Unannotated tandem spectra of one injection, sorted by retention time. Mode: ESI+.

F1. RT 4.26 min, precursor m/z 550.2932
532.2817=100% / 475.2581=89% / 550.2939=36% / 417.2180=31% / 547.2994=30% / 391.1993=26% / 392.2040=20% / 415.2029=19% / 476.2520=19% / 548.7376=16% / 533.3079=15% / 415.1396=15% / 512.3499=15% / 336.1614=15% / 250.1455=14% / 513.2444=13% / 238.0407=13% / 406.2417=13% / 220.1161=11% / 492.2531=11% / 374.0294=11% / 406.8375=11% / 505.0010=11% / 441.1353=11% / 420.1856=11% / 289.1867=11% / 535.3057=10% / 430.2251=10%

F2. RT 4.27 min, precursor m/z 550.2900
475.2610=100% / 532.2810=52% / 550.2874=44% / 476.2592=38% / 236.1487=24% / 548.3029=20% / 533.2879=18% / 418.2246=17% / 534.2922=17% / 323.1437=17% / 415.1951=16% / 231.0882=15% / 391.2162=14% / 417.2195=14% / 320.1130=14% / 261.1999=14% / 186.1246=13% / 523.2949=13% / 474.2401=13% / 172.1176=12% / 475.4343=12% / 433.2554=12% / 464.1976=12% / 184.0774=12% / 419.9911=12% / 434.2312=11% / 353.1883=11% / 438.8872=11%

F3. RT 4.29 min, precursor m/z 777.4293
777.4247=100% / 745.4137=25% / 554.1460=21% / 518.2008=20% / 561.1464=19% / 625.2184=16% / 747.3383=16% / 667.1168=15% / 710.3920=15% / 719.2982=15% / 499.1923=15% / 746.4796=15% / 542.2895=15% / 522.6646=14% / 434.0974=14% / 631.3162=14% / 775.4592=14% / 584.2571=13% / 611.3441=13% / 632.9514=13% / 418.5123=13% / 458.9528=13% / 740.4698=13% / 775.3577=13% / 365.1046=12% / 642.0772=12% / 439.2502=12% / 683.2872=12%

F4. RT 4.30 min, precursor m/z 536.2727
536.2736=100% / 508.2811=61% / 476.2545=60% / 478.2355=51% / 477.2425=48% / 509.2807=48% / 521.2810=19% / 206.1222=17% / 448.2538=16% / 255.0914=16% / 271.0084=16% / 218.1269=15% / 483.0769=15% / 505.3075=15% / 348.6508=15% / 504.8174=15% / 505.9560=15% / 234.1192=14% / 463.2494=14% / 481.2635=14% / 533.2857=13% / 475.2710=12% / 479.2543=12% / 302.1383=11% / 417.2100=11% / 495.8256=11% / 217.1684=11% / 443.0433=11%

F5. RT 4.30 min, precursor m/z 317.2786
238.2147=100% / 256.2245=41% / 239.2149=17% / 254.2154=12% / 221.1858=10% / 182.0691=9% / 240.2247=9% / 237.1084=9% / 246.9812=8% / 294.9894=8% / 220.1049=8% / 223.1158=8% / 206.0656=7% / 218.8295=6% / 171.1160=5% / 257.2239=5% / 258.1140=4% / 266.8873=3%

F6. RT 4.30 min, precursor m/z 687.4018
687.4049=100% / 685.3718=20% / 627.3452=13% / 391.9882=11% / 673.4019=11% / 415.1984=11% / 670.3567=11% / 617.3596=9% / 659.3726=9% / 431.0344=9% / 476.0402=9% / 629.3578=8% / 223.0588=8% / 427.1150=8% / 572.3672=8% / 497.7790=8% / 667.3325=8% / 551.6885=8% / 250.1199=7% / 179.0839=7% / 446.2385=7% / 502.3781=7% / 400.0117=7% / 431.1877=6% / 574.6725=6% / 393.8139=6% / 580.3135=6% / 363.1978=6%

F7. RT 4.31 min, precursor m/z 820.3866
700.3444=100% / 820.3818=71% / 701.3467=46% / 682.3333=20% / 683.3436=13% / 624.2829=10% / 560.3102=9% / 716.3048=8% / 803.3934=6% / 702.3571=5% / 286.1496=5% / 596.2961=4% / 717.2964=4% / 606.2868=4% / 722.3511=3% / 476.2424=3% / 400.6648=3% / 630.3045=3% / 602.3001=3% / 654.3433=3% / 698.3143=3% / 596.2565=3% / 664.2735=3% / 726.3528=2% / 678.3594=2% / 580.2345=2% / 536.2458=2% / 552.0983=2%

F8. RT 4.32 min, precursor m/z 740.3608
560.3000=100% / 228.1018=53% / 561.3002=42% / 426.2391=14% / 210.0899=13% / 229.1019=13% / 562.3024=10% / 184.0750=8% / 514.3018=8% / 372.1465=8% / 722.3610=8% / 212.1054=7% / 444.2361=7% / 527.2465=7% / 542.2836=7% / 215.1376=7% / 738.3661=7% / 351.1422=7% / 230.1102=7% / 497.2895=6% / 481.2485=6% / 203.1263=6% / 348.1978=6% / 236.1024=6% / 536.2329=6% / 602.3103=6% / 600.9720=6% / 478.2719=6%

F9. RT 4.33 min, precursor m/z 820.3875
700.3450=100% / 820.3859=61% / 701.3466=56% / 682.3347=29% / 716.3096=12% / 624.2867=12% / 683.3381=10% / 596.3029=8% / 702.3503=8% / 658.2675=7% / 802.3843=7% / 698.2930=6% / 717.3226=6% / 560.3066=5% / 803.3864=4% / 286.1404=4% / 204.1047=3% / 606.3062=3% / 578.2919=3% / 641.3209=3% / 685.3264=3% / 656.2351=3% / 666.3509=3% / 658.3347=3% / 603.2032=2% / 618.3325=2% / 744.3228=2% / 630.2722=2%

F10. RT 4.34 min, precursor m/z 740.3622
560.3027=100% / 561.3025=62% / 228.1015=57% / 212.1065=50% / 542.2842=38% / 543.3022=37% / 184.0790=36% / 602.3232=35% / 722.3821=35% / 584.2828=27% / 444.2513=25% / 472.2470=25% / 219.1071=21% / 600.2726=20% / 517.7776=19% / 184.1143=18% / 229.1104=18% / 515.2930=18% / 737.3176=18% / 227.1359=17% / 581.2828=17% / 235.0641=17% / 662.7814=17% / 270.1136=17% / 390.1839=17% / 543.6190=17% / 603.3152=17% / 484.2554=17%

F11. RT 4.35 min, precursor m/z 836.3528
716.3176=100% / 658.2676=37% / 717.3057=31% / 659.2668=26% / 734.3112=24% / 699.3055=19% / 698.3049=19% / 640.2567=16% / 228.9242=15% / 477.2619=14% / 802.8644=14% / 797.2216=13% / 659.9058=13% / 718.3176=13% / 239.1025=12% / 681.2846=12% / 698.3659=12% / 633.2247=12% / 545.1693=12% / 698.4898=11% / 401.1913=11% / 453.2976=11% / 577.5083=11% / 710.3073=11% / 736.3373=11% / 603.6146=11% / 746.8339=11% / 610.2787=10%

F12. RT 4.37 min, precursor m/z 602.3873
360.2001=100% / 331.2003=55% / 438.2484=47% / 236.1504=41% / 520.3291=36% / 538.3361=34% / 539.3417=26% / 498.2059=20% / 502.3174=18% / 598.3779=18% / 552.3539=18% / 306.1581=16% / 557.1973=16% / 570.3666=15% / 473.0917=15% / 587.2889=15% / 398.2122=14% / 421.2361=14% / 456.5209=14% / 448.9716=14% / 453.2540=14% / 523.0328=14% / 332.2163=14% / 422.2586=14% / 409.0716=14% / 365.1826=13% / 348.1949=12% / 340.1508=12%

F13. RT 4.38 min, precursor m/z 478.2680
478.2689=100% / 476.2495=41% / 417.2178=10% / 450.2650=8% / 419.2394=6% / 418.2222=6% / 231.0616=4% / 445.1818=3% / 176.1530=3% / 420.2428=3% / 364.1799=3% / 374.2016=3% / 181.1169=2% / 397.0723=2% / 204.9050=2% / 244.0997=2% / 250.1083=2% / 309.1917=2% / 410.2034=2% / 205.0065=2% / 228.0279=2% / 302.0070=2% / 223.0843=2% / 361.1649=2% / 456.1895=2% / 416.2075=2% / 302.2458=2% / 429.1812=2%

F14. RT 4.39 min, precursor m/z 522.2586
522.2617=100% / 462.2348=46% / 494.2587=13% / 419.2269=10% / 463.2481=10% / 476.2519=9% / 520.2788=7% / 220.1299=6% / 417.2059=6% / 219.1523=5% / 319.9465=5% / 465.2448=5% / 447.1871=5% / 171.0526=5% / 431.2236=5% / 447.2848=5% / 468.2313=5% / 298.1252=5% / 339.1120=5% / 431.1831=5% / 449.2022=5% / 354.0553=4% / 421.2037=4% / 175.1281=4% / 220.1486=4% / 339.1362=4% / 376.1298=4% / 447.2387=4%

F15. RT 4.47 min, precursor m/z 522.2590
522.2600=100% / 476.2526=47% / 477.2572=11% / 478.2575=4% / 429.2232=3% / 430.2182=3% / 520.2742=3% / 417.2069=2% / 493.2982=2% / 461.2425=2% / 301.1141=2% / 462.2645=1% / 244.0925=1% / 241.0556=1% / 492.2859=1% / 396.8111=1% / 270.0884=1% / 236.1514=1% / 212.0777=1% / 403.6900=1% / 329.1827=1%

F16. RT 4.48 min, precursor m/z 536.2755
536.2748=100% / 476.2542=18% / 477.2572=8% / 417.2124=1% / 478.2592=1% / 391.1974=1% / 534.2893=1% / 448.2561=1% / 469.2125=1% / 319.6782=1% / 418.2178=1% / 464.2355=1% / 462.2307=1% / 215.1017=1% / 413.1801=1% / 235.0559=1%

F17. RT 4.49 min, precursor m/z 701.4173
701.4150=100% / 504.3300=7% / 643.3714=4% / 631.3787=2% / 644.3780=2% / 237.1552=2% / 229.1400=2% / 413.1204=2% / 522.3341=2% / 423.1777=1% / 370.0316=1% / 382.9747=1% / 434.9184=1% / 212.1057=1% / 391.1380=1% / 684.3826=1% / 322.8585=1% / 469.1203=1% / 507.0045=1% / 554.8510=1% / 584.8074=1% / 429.2214=1% / 360.9415=1% / 209.1403=1% / 435.1871=1% / 630.3763=1% / 572.2219=1% / 331.1844=1%

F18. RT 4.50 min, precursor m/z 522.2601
462.2369=100% / 522.2592=56% / 463.2438=34% / 520.2805=22% / 477.2581=19% / 476.2492=16% / 397.4693=5% / 244.0931=5% / 461.2556=4% / 292.1299=4% / 211.0894=4% / 244.0029=4% / 260.1331=4% / 520.6403=4% / 368.1335=4% / 263.1292=3% / 434.1921=3% / 345.6561=3% / 509.7650=3% / 293.1216=3% / 430.2278=3% / 443.0029=3% / 423.2059=3% / 309.0695=3% / 464.2247=3% / 445.2208=3% / 250.0805=3% / 319.1485=3%

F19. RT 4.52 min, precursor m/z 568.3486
518.3091=100% / 236.1490=69% / 184.0742=52% / 538.3345=48% / 502.3156=37% / 536.3266=34% / 520.3239=30% / 466.2723=23% / 519.3150=22% / 566.2910=20% / 427.6965=20% / 433.1147=19% / 216.1037=19% / 218.1374=19% / 472.1822=18% / 509.1821=17% / 322.0785=17% / 259.9984=16% / 325.1290=16% / 258.0822=15% / 219.1338=15% / 431.0340=15% / 394.9636=15% / 491.2594=15% / 410.1909=14% / 447.1840=14% / 548.3042=14% / 234.1306=14%

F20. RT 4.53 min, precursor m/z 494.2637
418.2224=100% / 494.2639=87% / 417.2170=85% / 476.2523=36% / 419.2279=35% / 477.2550=15% / 449.2671=6% / 420.2312=5% / 219.1158=5% / 403.2042=5% / 448.2549=5% / 392.2038=4% / 450.2666=3% / 339.1717=3% / 188.1367=3% / 272.1283=3% / 351.1741=3% / 190.1587=3% / 340.1711=3% / 407.1739=3% / 467.2267=2% / 310.1622=2% / 449.3028=2% / 226.1004=2% / 404.1941=2% / 418.2878=2% / 338.1754=2% / 365.1799=2%

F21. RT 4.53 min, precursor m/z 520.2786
462.2391=100% / 463.2412=33% / 520.2786=29% / 417.2174=6% / 434.2395=6% / 476.2422=5% / 372.2419=4% / 196.0898=4% / 419.2257=4% / 244.1041=4% / 172.1179=4% / 379.0389=4% / 462.3047=4% / 232.0946=4% / 309.1394=3% / 176.0093=3% / 460.2163=3% / 472.1626=3% / 372.1926=3% / 411.1789=3% / 191.1416=3% / 327.0724=3% / 462.3677=3% / 199.1443=3% / 432.1277=3% / 502.2427=3% / 429.2175=3% / 234.1512=3%

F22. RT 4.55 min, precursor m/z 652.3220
620.2924=100% / 572.2682=60% / 621.3033=35% / 652.3183=28% / 543.2528=23% / 573.2810=19% / 484.8001=15% / 421.2399=14% / 398.9306=13% / 602.2935=13% / 420.1534=12% / 518.1102=12% / 424.2733=12% / 314.1875=11% / 650.3564=11% / 545.2858=11% / 509.1847=11% / 622.3032=11% / 514.3279=10% / 517.2700=10% / 269.6989=10% / 250.9596=10% / 581.7377=10% / 224.0205=9% / 430.1946=9% / 482.2646=9% / 415.0740=9% / 603.3170=9%

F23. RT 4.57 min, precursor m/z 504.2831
446.2438=100% / 447.2422=19% / 418.2108=12% / 429.1767=12% / 401.2308=11% / 472.1935=9% / 323.9107=9% / 433.4818=8% / 504.2870=8% / 342.8900=7% / 444.0750=7% / 502.2368=7% / 292.1027=7% / 471.1920=6% / 225.1219=6% / 476.2516=6% / 261.1162=6% / 361.0877=6% / 449.2175=6% / 309.1712=6% / 280.7673=6% / 209.0573=6% / 215.1186=5% / 308.1636=5% / 201.0164=5% / 317.1683=5% / 455.1021=5% / 443.2000=5%

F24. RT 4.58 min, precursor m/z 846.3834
608.2783=100% / 807.9984=79% / 334.1196=61% / 666.3203=32% / 752.3315=31% / 770.3235=27% / 620.3105=25% / 617.3347=24% / 245.1240=20% / 382.9377=19% / 609.2667=19% / 433.3767=18% / 717.9965=18% / 771.3348=17% / 592.2656=17% / 335.1185=16% / 590.2639=16% / 494.2584=16% / 625.3505=15% / 657.9540=15% / 610.4498=15% / 574.2595=15% / 591.2817=14% / 806.3857=14% / 827.4420=14% / 394.1416=13% / 815.3178=13% / 605.2765=13%

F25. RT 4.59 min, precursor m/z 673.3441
327.1723=100% / 355.1684=93% / 345.1784=87% / 297.1624=81% / 325.1537=55% / 589.2961=50% / 373.1755=50% / 424.2240=50% / 264.1226=49% / 337.1515=49% / 454.2312=47% / 328.1750=45% / 298.1655=41% / 363.1887=35% / 619.3167=29% / 198.1113=28% / 230.1174=27% / 228.1073=27% / 472.2414=27% / 277.1487=24% / 590.2935=23% / 326.1610=22% / 425.2259=22% / 374.1801=21% / 265.1512=20% / 356.1655=18% / 199.0956=18% / 198.0881=17%

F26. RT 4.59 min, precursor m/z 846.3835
608.2749=100% / 808.0073=50% / 334.1176=36% / 335.1218=20% / 770.3447=18% / 430.2255=17% / 609.3057=16% / 294.1161=14% / 550.2747=13% / 444.0985=13% / 735.9789=13% / 793.4250=12% / 347.1422=12% / 363.1959=12% / 433.1839=12% / 528.2181=12% / 589.1389=12% / 265.0060=11% / 573.2958=11% / 284.9301=11% / 225.0883=11% / 563.2404=11% / 572.6133=11% / 578.2781=11% / 227.1258=10% / 620.3155=10% / 662.2971=10% / 538.2019=10%

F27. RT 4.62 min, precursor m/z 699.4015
699.4000=100% / 696.3817=20% / 522.3463=18% / 452.2125=11% / 184.0766=11% / 679.4275=11% / 696.3268=11% / 423.2059=11% / 605.3864=11% / 434.9696=10% / 516.2751=10% / 653.3569=10% / 618.3593=10% / 331.1852=10% / 643.3550=9% / 447.1476=9% / 401.0996=9% / 653.3299=9% / 697.2285=9% / 575.2460=9% / 384.2639=8% / 481.5608=8% / 628.2771=8% / 291.1826=8% / 448.2710=8% / 462.8330=8% / 541.1743=8% / 641.2825=8%

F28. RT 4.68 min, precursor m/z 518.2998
460.2588=100% / 461.2622=30% / 518.2977=21% / 390.9426=5% / 253.0845=5% / 239.0995=5% / 401.2213=5% / 447.2411=5% / 302.2443=5% / 430.2079=4% / 273.0735=4% / 275.1982=4% / 318.6579=4% / 343.1469=4% / 249.0556=4% / 401.1919=4% / 281.0960=4% / 436.0044=4% / 471.1594=4% / 242.0850=3% / 419.2831=3% / 426.1553=3% / 429.0902=3% / 287.2069=3% / 457.1779=3% / 462.2800=3% / 360.8617=3% / 247.0926=3%

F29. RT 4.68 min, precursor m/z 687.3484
212.1026=100% / 476.2512=76% / 477.2558=29% / 529.2615=10% / 213.1044=10% / 194.0949=9% / 423.6894=7% / 397.2146=7% / 366.7198=7% / 543.7719=7% / 471.6877=7% / 663.9973=7% / 256.1150=7% / 251.1162=6% / 480.6998=6% / 223.0997=6% / 449.2411=5% / 681.4467=5% / 612.0299=5% / 645.7913=5% / 241.1937=5% / 302.1080=5% / 656.4280=5% / 235.1072=5% / 526.6680=5% / 489.1807=5% / 311.0868=5% / 330.1864=5%

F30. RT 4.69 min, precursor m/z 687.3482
212.1022=100% / 476.2495=67% / 477.2524=17% / 213.1040=11% / 671.3439=6% / 661.3943=6% / 464.2522=5% / 494.5311=5% / 166.1004=5% / 478.2678=5% / 326.1548=5% / 490.9198=5% / 443.1855=5% / 437.1266=5% / 398.0864=5% / 329.2283=5% / 503.0867=4% / 215.1476=4% / 398.9991=4% / 543.6417=4% / 384.9890=4% / 565.7319=4% / 446.1917=4% / 521.1635=4% / 259.0586=4% / 347.1972=4% / 456.9059=4% / 624.0081=4%

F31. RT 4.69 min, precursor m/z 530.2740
476.2516=100% / 388.2300=14% / 386.1048=8% / 236.1523=7% / 530.2708=7% / 408.0022=7% / 239.1404=7% / 184.1207=7% / 253.1515=7% / 312.1434=7% / 387.1945=6% / 477.2539=6% / 343.8054=6% / 431.6502=6% / 298.0763=6% / 348.1926=6% / 448.2385=6% / 187.1146=5% / 353.1972=5% / 400.9950=5% / 277.1466=5% / 418.2059=5% / 255.1396=5% / 237.0899=5% / 528.2496=5% / 213.1813=5% / 461.1909=5% / 366.8637=4%

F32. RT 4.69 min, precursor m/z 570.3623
236.1478=100% / 520.3294=54% / 518.3055=47% / 331.1999=34% / 237.1470=22% / 521.3215=18% / 509.2595=16% / 285.1908=16% / 386.2150=16% / 522.3251=16% / 355.1082=14% / 484.2049=14% / 226.1278=14% / 279.1425=14% / 438.2394=13% / 190.1512=13% / 415.0126=13% / 176.1160=13% / 521.3540=13% / 198.0907=13% / 200.1287=12% / 412.0216=12% / 426.2639=12% / 218.1396=12% / 422.2267=12% / 371.0655=12% / 420.2382=12% / 339.2262=12%

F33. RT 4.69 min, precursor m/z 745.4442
745.4412=100% / 713.4126=12% / 743.3887=10% / 675.4135=9% / 372.0383=8% / 564.2191=8% / 504.1107=7% / 488.0748=7% / 743.3463=7% / 330.1794=7% / 476.2553=7% / 459.2636=6% / 345.1223=6% / 348.1586=6% / 429.0399=6% / 378.3108=6% / 742.3987=6% / 714.4092=6% / 179.1273=6% / 715.4105=6% / 287.0959=5% / 451.1330=5% / 457.1985=5% / 578.2894=5% / 523.1874=5% / 448.3152=5% / 475.2577=5% / 575.1079=5%

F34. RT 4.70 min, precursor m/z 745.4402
745.4387=100% / 713.4162=15% / 714.4383=11% / 521.7354=11% / 729.3699=8% / 460.2257=8% / 490.2420=7% / 461.6978=7% / 426.2544=7% / 686.3302=7% / 572.1435=7% / 743.4222=7% / 376.2248=6% / 604.3195=6% / 578.1439=6% / 713.4596=6% / 268.1980=5% / 244.0201=5% / 454.1786=5% / 340.1852=5% / 470.7930=5% / 512.5730=5% / 727.3468=5% / 316.1062=5% / 510.3334=5% / 581.2831=5% / 743.3078=5% / 706.2249=5%

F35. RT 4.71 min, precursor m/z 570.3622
236.1485=100% / 520.3317=81% / 331.1921=31% / 521.3456=26% / 349.0956=25% / 404.1742=22% / 502.3199=21% / 400.2311=20% / 534.3482=20% / 461.2748=19% / 521.3126=17% / 332.1997=17% / 361.9583=17% / 391.0895=17% / 479.7517=16% / 522.3352=16% / 244.1078=15% / 488.6757=15% / 438.2476=14% / 538.3448=14% / 450.0953=14% / 325.1178=14% / 346.1519=14% / 413.0353=14% / 492.3391=14% / 408.2528=13% / 443.0851=13% / 399.1544=13%

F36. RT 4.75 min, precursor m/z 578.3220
476.2555=100% / 477.2592=35% / 578.3248=28% / 478.2636=7%

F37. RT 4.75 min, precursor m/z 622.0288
622.0328=100% / 431.2097=25% / 619.3509=22% / 432.2047=19% / 312.1198=16% / 540.0118=16% / 406.1363=15% / 184.0717=14% / 587.3371=14% / 564.2743=14% / 460.6620=14% / 537.3231=14% / 292.1068=13% / 446.1973=13% / 558.0091=13% / 408.7245=13% / 603.3139=13% / 592.2624=13% / 592.2999=12% / 531.4981=12% / 470.9301=11% / 474.2437=11% / 617.0062=11% / 435.1735=11% / 405.6924=11% / 464.2140=11% / 576.2880=11% / 554.3584=11%

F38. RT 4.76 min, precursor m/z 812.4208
560.3005=100% / 300.1577=40% / 561.3037=39% / 722.3534=33% / 542.2903=25% / 574.3123=18% / 426.2465=15% / 723.3561=15% / 472.2506=11% / 301.1613=11% / 562.3049=10% / 602.3151=9% / 543.2911=8% / 516.3134=7% / 556.3024=7% / 286.1402=7% / 269.1884=6% / 704.3432=6% / 584.2975=6% / 632.3485=5% / 210.0925=5% / 212.1097=4% / 603.3099=4% / 633.3725=4% / 497.2883=4% / 267.1769=4% / 525.2774=4% / 268.1340=4%

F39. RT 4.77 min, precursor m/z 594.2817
594.2788=100% / 476.2538=31% / 477.2551=11% / 592.2701=8% / 505.2707=5% / 382.0366=4% / 307.0123=4% / 529.2921=3% / 192.1027=3% / 293.1642=3% / 419.2507=3% / 184.0729=3% / 416.6538=3% / 481.2565=3% / 508.8031=3% / 244.0937=3% / 398.0998=3% / 520.2335=3% / 419.1758=3% / 376.1200=3% / 399.1373=3% / 482.0051=3% / 573.2744=3% / 580.9538=3% / 395.2209=3% / 449.2554=3% / 461.2508=3% / 447.6695=3%

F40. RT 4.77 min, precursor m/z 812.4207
560.3005=100% / 300.1605=39% / 723.3547=29% / 722.3536=27% / 561.3015=26% / 542.2896=14% / 472.2424=14% / 574.3174=13% / 602.3092=13% / 496.2801=12% / 427.2452=12% / 286.1435=11% / 543.2910=8% / 562.3117=8% / 704.3317=8% / 544.3041=7% / 269.1908=7% / 426.2414=7% / 473.2465=6% / 301.1632=5% / 586.3464=5% / 478.2746=5% / 484.2834=5% / 588.2997=4% / 632.3637=4% / 224.1447=4% / 268.1381=4% / 346.1664=4%

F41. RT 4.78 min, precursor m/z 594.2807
594.2786=100% / 476.2605=30% / 420.0751=8% / 329.1539=7% / 505.3282=7% / 337.1050=6% / 271.9860=6% / 491.2246=6% / 576.2830=5% / 356.2095=5% / 500.2446=5% / 519.1464=5% / 562.2690=5% / 454.1315=5% / 443.2824=5% / 405.2109=5% / 462.1596=5% / 213.0376=4% / 474.2211=4% / 362.0027=4% / 566.2769=4% / 568.2986=4% / 390.1068=4% / 543.1898=4% / 467.1195=4% / 452.2290=4% / 592.3268=4% / 295.2202=4%

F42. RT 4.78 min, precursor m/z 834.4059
714.3569=100% / 715.3809=42% / 682.3438=40% / 834.4141=38% / 625.2880=25% / 610.8291=24% / 669.1315=23% / 605.3361=23% / 803.3954=22% / 495.3523=21% / 683.3324=20% / 402.1335=19% / 345.3474=18% / 595.7710=18% / 659.3649=18% / 279.1669=18% / 430.1835=17% / 575.4990=17% / 676.9717=17% / 778.0995=17% / 554.2775=16% / 712.2043=16% / 675.6953=15% / 597.2279=15% / 568.2802=15% / 684.3476=15% / 679.7505=15% / 727.1917=15%

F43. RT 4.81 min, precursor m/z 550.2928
522.2963=100% / 491.2499=98% / 479.2048=94% / 489.2357=78% / 550.2883=68% / 523.2939=34% / 492.2516=31% / 480.2108=30% / 461.2407=29% / 184.0732=25% / 220.1333=19% / 477.2243=18% / 518.2547=18% / 459.1882=17% / 547.2463=17% / 419.9532=16% / 475.1834=15% / 478.2333=15% / 345.1450=15% / 387.1921=14% / 431.1945=14% / 274.1239=14% / 534.2493=13% / 472.2044=12% / 464.1785=12% / 227.0164=11% / 264.1760=11% / 296.0952=11%

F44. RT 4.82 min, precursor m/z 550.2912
522.2990=100% / 491.2551=84% / 479.2033=58% / 523.3012=44% / 236.1480=33% / 477.2375=30% / 431.2033=23% / 480.2011=22% / 504.3277=22% / 492.2656=21% / 489.2386=21% / 196.0870=19% / 234.1477=17% / 258.1066=16% / 446.2089=16% / 453.2111=16% / 416.1557=15% / 339.1842=15% / 186.0871=14% / 465.2711=13% / 386.1730=13% / 460.3354=13% / 309.0954=13% / 532.2831=12% / 359.9815=12% / 408.1733=12% / 267.9557=12% / 248.1763=12%

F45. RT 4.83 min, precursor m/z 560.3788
560.3749=100% / 236.1512=95% / 390.2449=39% / 529.3627=30% / 460.2888=29% / 542.3644=25% / 423.2665=25% / 237.1487=21% / 266.1121=21% / 461.2908=18% / 510.3358=18% / 460.2568=17% / 354.0799=17% / 391.2404=15% / 430.1823=15% / 286.1778=14% / 475.2658=14% / 433.2205=14% / 461.2556=13% / 430.8767=13% / 262.1155=12% / 402.6900=12% / 417.1929=12% / 424.2755=12% / 443.1532=11% / 465.1609=11% / 290.9023=11% / 386.4687=11%

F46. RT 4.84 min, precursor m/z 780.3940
722.3571=100% / 560.3018=71% / 723.3607=53% / 561.3010=38% / 724.3652=22% / 295.9629=17% / 731.3303=15% / 210.0930=14% / 525.1965=13% / 538.2825=12% / 475.7498=12% / 487.8975=12% / 461.0211=11% / 572.3132=11% / 600.3306=11% / 574.2508=11% / 229.1427=11% / 675.2966=11% / 430.9535=11% / 354.1144=10% / 485.0352=10% / 573.2885=10% / 554.3265=10% / 617.2667=10% / 701.3229=10% / 389.1718=10% / 429.2134=10% / 441.2231=10%

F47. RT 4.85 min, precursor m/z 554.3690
504.3317=100% / 236.1497=65% / 505.3365=36% / 522.3394=23% / 331.1984=22% / 245.1264=13% / 184.0733=12% / 237.1540=12% / 554.3718=9% / 277.1264=9% / 534.3067=9% / 487.3278=8% / 486.3216=8% / 248.1587=7% / 322.8260=7% / 191.0765=7% / 475.2253=7% / 219.1477=6% / 379.1826=6% / 423.0782=6% / 208.1002=6% / 523.3453=6% / 506.3293=6% / 538.7394=6% / 359.1118=6% / 380.1462=6% / 477.2321=6% / 197.1322=5%

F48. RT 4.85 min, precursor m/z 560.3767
560.3755=100% / 236.1506=76% / 390.2469=40% / 510.3522=39% / 461.2927=25% / 482.2159=24% / 475.2557=24% / 451.2717=23% / 542.3749=21% / 318.1625=21% / 511.3431=21% / 516.7406=19% / 460.2835=16% / 476.2683=16% / 263.1419=16% / 557.2625=16% / 392.9653=14% / 422.0840=14% / 437.0658=14% / 306.1945=13% / 501.6780=13% / 211.0590=13% / 464.8411=13% / 374.1306=12% / 412.7678=12% / 445.1683=12% / 441.1483=12% / 302.2417=12%

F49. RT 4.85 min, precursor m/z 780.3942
722.3499=100% / 723.3594=52% / 184.0764=19% / 200.1146=19% / 270.1519=18% / 724.3580=16% / 534.2603=15% / 192.0368=14% / 177.1526=14% / 503.1396=13% / 486.2978=12% / 560.3111=12% / 723.2451=12% / 444.2485=11% / 202.0799=11% / 536.2947=10% / 726.3683=10% / 470.1617=10% / 682.2944=10% / 732.1938=10% / 776.4711=10% / 511.1297=10% / 725.3462=10% / 689.2252=10% / 437.0861=9% / 630.2839=9% / 385.9058=9% / 569.2443=9%

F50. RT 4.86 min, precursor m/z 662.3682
586.3164=100% / 587.3177=34% / 440.2559=23% / 240.1382=21% / 201.1271=19% / 662.3744=15% / 508.2867=11% / 254.1197=11% / 173.1312=10% / 438.2496=9% / 570.3203=9% / 235.1468=8% / 588.3157=8% / 238.1230=7% / 630.3474=7% / 270.1557=7% / 541.3080=7% / 492.2913=7% / 318.1869=7% / 509.2816=6% / 540.3035=6% / 319.1850=6% / 558.3231=6% / 612.3272=6% / 239.0950=6% / 441.2572=6% / 268.1377=6% / 356.1990=5%

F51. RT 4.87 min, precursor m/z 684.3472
684.3492=100% / 626.3091=12% / 627.3167=6% / 340.7208=5% / 207.0768=4% / 582.2740=4% / 681.3236=4% / 353.0762=4% / 438.2688=4% / 289.0624=3% / 392.1975=3% / 545.2178=3% / 614.3129=3% / 682.3931=3% / 327.1577=3% / 563.2543=3% / 641.3658=3% / 345.1401=3% / 681.9482=3% / 330.1649=3% / 420.9477=3% / 601.2542=3% / 552.2562=3% / 580.3241=3% / 523.3343=3% / 315.1547=3% / 682.3534=3% / 487.2165=3%

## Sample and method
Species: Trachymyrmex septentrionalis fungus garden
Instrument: maXis
Method: C18 reversed phase, ESI, maXis Q-TOF
Material: fungus garden
Extract: dichloromethane/methanol
Data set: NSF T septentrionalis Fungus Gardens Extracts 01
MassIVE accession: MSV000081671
